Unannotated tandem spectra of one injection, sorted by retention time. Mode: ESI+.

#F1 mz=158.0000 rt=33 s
strong (>30%): 97.008 106.992 125.003
medium (5-30%): 78.997 111.968 129.979
weak (<5%): 88.952 123.955 128.019 139.924 148.018

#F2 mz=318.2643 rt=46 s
strong (>30%): 113.060
medium (5-30%): 75.054 142.010 191.943

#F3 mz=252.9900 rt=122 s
strong (>30%): 148.960 190.970
medium (5-30%): 112.052 158.944 252.989
weak (<5%): 111.044 118.949 130.949 162.976 235.113

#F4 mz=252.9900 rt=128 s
strong (>30%): 148.960 190.970
medium (5-30%): 112.052 158.944 252.989
weak (<5%): 111.044 118.949 130.949 162.975 235.114

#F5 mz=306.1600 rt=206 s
strong (>30%): 261.102
weak (<5%): 274.122 288.160

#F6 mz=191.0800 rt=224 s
strong (>30%): 103.021 114.055 120.048 149.074
medium (5-30%): 78.037 102.037 114.038 131.064 132.048 174.058
weak (<5%): 86.060 95.086 99.044 162.058 173.108

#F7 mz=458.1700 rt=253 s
strong (>30%): 84.081 86.097 117.055 134.060 243.102 257.081 271.131 285.112 289.107 299.127 301.107 317.102 327.123 331.117 335.113 345.098 345.130 349.128 359.111 359.150 363.107 363.145 373.131 377.119 377.166 381.114 387.099 387.149 391.095 395.130 405.108 405.163 423.118 423.168 441.132 447.345

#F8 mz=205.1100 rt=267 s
strong (>30%): 87.044 101.060 119.070
medium (5-30%): 105.055

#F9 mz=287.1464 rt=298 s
strong (>30%): 287.145
medium (5-30%): 81.070 83.049 84.081 93.070 95.049 105.070 107.086 118.060 119.085 121.065 121.101 123.081 126.092 131.086 135.080 144.081 145.085 149.060 149.096 159.081 163.076 167.071 171.117 174.111 177.055 177.091 187.076 191.107 195.102 199.112 209.081 213.128 219.102 237.112 255.178

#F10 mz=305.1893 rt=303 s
strong (>30%): 84.081 132.084
medium (5-30%): 305.189

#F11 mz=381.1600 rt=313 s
strong (>30%): 145.101 161.096 171.117 199.113 201.091 211.112 215.107 229.123 239.107 243.100 257.117 271.133 275.128 285.112 299.128 303.124 317.139 321.137 331.120 335.149 345.133 349.137 363.143 364.142 381.155
medium (5-30%): 109.065 143.086 157.101 159.117 173.096 185.096 187.113 189.091 201.128 229.086 289.144

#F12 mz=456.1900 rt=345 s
strong (>30%): 109.065 117.055 174.186 229.123 255.103 283.133 287.128 297.112 297.148 301.107 301.144 315.122 325.144 329.101 329.138 343.117 343.155 347.149 357.136 357.169 361.128 361.166 371.150 375.143 375.185 379.135 389.117 389.168 393.152 403.137 403.180 407.127 421.141 421.190 439.151 447.347

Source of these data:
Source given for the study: environmental samples
Instrument: Q Exactive
Run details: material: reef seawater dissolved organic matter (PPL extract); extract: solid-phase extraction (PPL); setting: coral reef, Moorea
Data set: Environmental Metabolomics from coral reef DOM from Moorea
